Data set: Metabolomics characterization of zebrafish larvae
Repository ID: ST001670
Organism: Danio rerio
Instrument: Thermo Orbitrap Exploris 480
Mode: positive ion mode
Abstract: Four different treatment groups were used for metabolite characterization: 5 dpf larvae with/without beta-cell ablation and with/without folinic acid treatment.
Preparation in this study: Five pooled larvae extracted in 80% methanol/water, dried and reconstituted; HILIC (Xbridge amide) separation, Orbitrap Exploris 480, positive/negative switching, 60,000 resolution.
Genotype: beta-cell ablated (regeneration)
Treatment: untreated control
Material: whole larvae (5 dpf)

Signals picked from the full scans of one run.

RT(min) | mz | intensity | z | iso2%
6.38 | 288.253 | 8.3e4 | - | -
6.39 | 258.124 | 4.9e5 | - | -
6.39 | 260.076 | 3.2e5 | - | -
6.39 | 156.636 | 1.9e5 | - | -
6.39 | 159.028 | 1.2e5 | - | -
6.40 | 229.111 | 4.8e5 | - | -
6.40 | 345.192 | 2.1e5 | - | -
6.40 | 227.070 | 1.3e5 | - | -
6.41 | 136.062 | 3.1e5 | - | -
6.41 | 429.271 | 2.3e5 | 1 | -
6.41 | 167.011 | 1.4e5 | - | -
6.41 | 307.096 | 1.1e5 | - | -
6.41 | 86.096 | 1.1e5 | - | -
6.41 | 249.108 | 9.8e4 | - | -
6.42 | 156.151 | 2.6e5 | - | -
6.42 | 299.105 | 1.9e5 | - | -
6.42 | 162.045 | 1.5e5 | - | -
6.42 | 285.156 | 1.3e5 | - | -
6.42 | 429.101 | 9.9e4 | - | -
6.42 | 359.229 | 9.5e4 | - | -
6.42 | 321.087 | 9.1e4 | - | -
6.42 | 321.112 | 7.8e4 | - | -
6.43 | 237.124 | 2.4e5 | - | -
6.43 | 328.134 | 2.0e5 | - | -
6.43 | 304.082 | 1.2e5 | - | -
6.43 | 202.021 | 1.1e5 | - | -
6.43 | 288.142 | 1.1e5 | - | -
6.43 | 306.153 | 1.1e5 | - | -
6.43 | 264.090 | 9.3e4 | - | -
6.43 | 434.160 | 8.6e4 | - | -
6.43 | 242.114 | 8.5e4 | - | -
6.45 | 214.163 | 2.7e5 | - | -
6.45 | 227.064 | 2.0e5 | - | -
6.46 | 302.196 | 1.9e5 | - | -
6.46 | 234.062 | 1.4e5 | - | -
6.46 | 474.199 | 1.0e5 | - | -
6.46 | 153.139 | 9.1e4 | - | -
6.46 | 205.082 | 8.9e4 | - | -
6.47 | 209.104 | 1.5e5 | - | -
6.47 | 404.145 | 1.3e5 | - | -
6.47 | 228.123 | 1.0e5 | - | -
6.48 | 252.073 | 6.1e5 | 1 | -
6.48 | 159.146 | 1.2e5 | - | -
6.48 | 206.067 | 8.7e4 | - | -
6.48 | 130.050 | 7.8e4 | - | -
6.49 | 307.044 | 6.6e5 | 1 | 6
6.49 | 220.087 | 4.4e5 | - | -
6.49 | 198.105 | 4.1e5 | - | -
6.49 | 300.075 | 3.2e5 | - | -
6.49 | 312.061 | 3.1e5 | - | -
6.49 | 246.145 | 2.0e5 | - | -
6.49 | 305.092 | 1.6e5 | - | -
6.49 | 300.116 | 1.2e5 | - | -
6.49 | 273.102 | 1.2e5 | - | -
6.49 | 316.049 | 1.1e5 | - | -
6.49 | 327.141 | 1.0e5 | - | -
6.49 | 234.145 | 1.0e5 | - | -
6.49 | 314.146 | 9.7e4 | - | -
6.49 | 564.168 | 9.6e4 | - | -
6.49 | 559.151 | 8.4e4 | - | -
6.49 | 303.228 | 8.1e4 | - | -
6.50 | 244.108 | 6.1e5 | 1 | -
6.50 | 302.150 | 6.0e5 | 1 | -
6.50 | 278.093 | 4.6e5 | - | -
6.50 | 187.108 | 1.6e5 | - | -
6.50 | 227.043 | 1.5e5 | - | -
6.50 | 145.047 | 1.2e5 | - | -
6.50 | 247.167 | 1.2e5 | - | -
6.50 | 268.089 | 1.2e5 | - | -
6.50 | 172.060 | 9.0e4 | - | -
6.50 | 457.145 | 8.0e4 | - | -
6.51 | 186.058 | 1.1e5 | - | -
6.51 | 367.143 | 1.1e5 | - | -
6.51 | 294.145 | 8.4e4 | - | -
6.53 | 314.161 | 4.2e5 | 1 | -
6.53 | 442.120 | 3.1e5 | - | -
6.53 | 149.628 | 2.1e5 | - | -
6.53 | 447.136 | 1.6e5 | - | -
6.53 | 298.249 | 1.4e5 | - | -
6.53 | 298.114 | 7.7e4 | - | -
6.54 | 420.138 | 3.5e5 | 1 | -
6.54 | 244.129 | 2.1e5 | 1 | -
6.54 | 425.155 | 1.6e5 | - | -
6.54 | 262.130 | 1.2e5 | - | -
6.54 | 152.067 | 9.2e4 | - | -
6.54 | 192.159 | 8.0e4 | - | -
6.55 | 102.128 | 9.0e4 | - | -
6.56 | 186.112 | 5.4e5 | 1 | -
6.56 | 268.129 | 1.2e5 | - | -
6.56 | 177.123 | 1.2e5 | - | -
6.56 | 196.021 | 1.0e5 | - | -
6.56 | 135.030 | 8.9e4 | - | -
6.56 | 170.129 | 8.8e4 | - | -
6.57 | 153.054 | 7.1e5 | 1 | -
6.57 | 162.059 | 4.3e5 | - | -
6.57 | 168.052 | 4.2e5 | 1 | -
6.57 | 265.075 | 2.7e5 | 1 | -
6.57 | 197.115 | 2.7e5 | - | -
6.57 | 210.110 | 2.3e5 | - | -
6.57 | 273.121 | 2.2e5 | - | -
6.57 | 72.081 | 1.8e5 | - | -
6.57 | 760.223 | 1.7e5 | - | -
6.57 | 188.176 | 1.3e5 | - | -
6.57 | 300.181 | 1.0e5 | - | -
6.57 | 175.036 | 9.0e4 | - | -
6.57 | 761.456 | 8.9e4 | - | -
6.57 | 637.189 | 8.3e4 | - | -
6.57 | 184.046 | 7.9e4 | - | -
6.57 | 262.201 | 7.8e4 | - | -
6.58 | 194.118 | 2.3e5 | - | -
6.58 | 219.134 | 2.2e5 | - | -
6.58 | 89.107 | 1.9e5 | - | -
6.58 | 163.109 | 1.5e5 | - | -
6.58 | 655.182 | 1.4e5 | - | -
6.58 | 153.041 | 1.3e5 | - | -
6.58 | 279.180 | 1.1e5 | - | -
6.58 | 341.062 | 1.0e5 | - | -
6.58 | 129.066 | 1.0e5 | - | -
6.58 | 210.062 | 1.0e5 | - | -
6.58 | 759.221 | 7.7e4 | - | -
6.59 | 244.154 | 4.6e5 | 1 | -
6.59 | 357.177 | 3.6e5 | 1 | -
6.59 | 387.112 | 3.1e5 | 1 | -
6.59 | 200.197 | 1.5e5 | - | -
6.59 | 526.153 | 1.4e5 | 1 | -
6.59 | 283.129 | 1.1e5 | - | -
6.59 | 506.206 | 8.6e4 | - | -
6.59 | 394.198 | 8.1e4 | - | -
6.60 | 192.138 | 8.2e4 | - | -
6.62 | 74.096 | 2.9e5 | - | -
6.62 | 389.141 | 2.8e5 | 1 | -
6.62 | 235.108 | 2.1e5 | 1 | -
6.62 | 373.154 | 7.9e4 | - | -
6.62 | 374.254 | 7.8e4 | - | -
6.63 | 356.147 | 6.9e5 | 1 | -
6.63 | 411.125 | 4.4e5 | 1 | 10
6.63 | 345.102 | 3.6e5 | 1 | -
6.63 | 154.138 | 3.2e5 | - | -
6.63 | 218.081 | 1.3e5 | - | -
6.63 | 343.086 | 1.2e5 | - | -
6.64 | 120.081 | 3.5e5 | - | -
6.64 | 526.176 | 2.7e5 | 1 | -
6.64 | 213.187 | 2.5e5 | - | -
6.64 | 289.176 | 1.2e5 | - | -
6.64 | 306.049 | 1.1e5 | - | -
6.64 | 275.124 | 7.8e4 | - | -
6.65 | 402.130 | 7.2e5 | 1 | -
6.65 | 265.139 | 1.0e5 | - | -
6.65 | 287.088 | 9.2e4 | - | -
6.65 | 199.999 | 8.8e4 | - | -
6.65 | 130.065 | 8.7e4 | - | -
6.66 | 157.076 | 4.3e5 | - | -
6.66 | 146.060 | 3.9e5 | 1 | -
6.66 | 296.149 | 3.2e5 | 1 | -
6.66 | 202.034 | 3.1e5 | - | -
6.66 | 314.208 | 3.0e5 | - | -
6.66 | 206.094 | 2.1e5 | - | -
6.66 | 170.060 | 2.0e5 | - | -
6.66 | 219.076 | 1.6e5 | - | -
6.66 | 359.125 | 1.6e5 | - | -
6.66 | 144.081 | 1.5e5 | - | -
6.66 | 198.062 | 1.5e5 | - | -
6.66 | 218.128 | 1.3e5 | - | -
6.66 | 251.124 | 1.2e5 | - | -
6.66 | 336.189 | 1.1e5 | - | -
6.66 | 194.067 | 9.2e4 | - | -
6.67 | 220.083 | 5.1e5 | 1 | -
6.67 | 158.084 | 4.1e5 | - | -
6.67 | 239.090 | 3.5e5 | - | -
6.67 | 156.040 | 2.7e5 | - | -
6.67 | 160.037 | 2.5e5 | - | -
6.67 | 346.055 | 1.6e5 | - | -
6.67 | 160.076 | 1.1e5 | - | -
6.67 | 249.061 | 9.9e4 | - | -
6.67 | 176.011 | 9.7e4 | - | -
6.67 | 178.123 | 9.5e4 | - | -
6.67 | 192.105 | 8.7e4 | - | -
6.67 | 189.069 | 8.5e4 | - | -
6.67 | 320.084 | 8.0e4 | - | -
6.68 | 307.144 | 2.5e5 | 1 | -
6.68 | 475.180 | 2.1e5 | 1 | -
6.68 | 409.187 | 1.6e5 | - | -
6.68 | 130.065 | 1.0e5 | - | -
6.68 | 200.104 | 7.6e4 | - | -
6.70 | 497.162 | 5.7e5 | 1 | -
6.70 | 221.092 | 1.7e5 | - | -
6.70 | 243.053 | 1.3e5 | - | -
6.70 | 228.098 | 1.2e5 | - | -
6.70 | 282.057 | 1.1e5 | - | -
6.70 | 174.112 | 8.8e4 | - | -
6.70 | 161.128 | 8.3e4 | - | -
6.71 | 72.081 | 2.1e5 | - | -
6.71 | 86.096 | 2.0e5 | - | -
6.71 | 716.206 | 1.5e5 | - | -
6.71 | 262.119 | 1.4e5 | - | -
6.71 | 89.620 | 1.2e5 | - | -
6.71 | 261.072 | 1.1e5 | - | -
6.71 | 274.176 | 9.2e4 | - | -
6.71 | 289.104 | 9.1e4 | - | -
6.71 | 715.203 | 8.3e4 | - | -
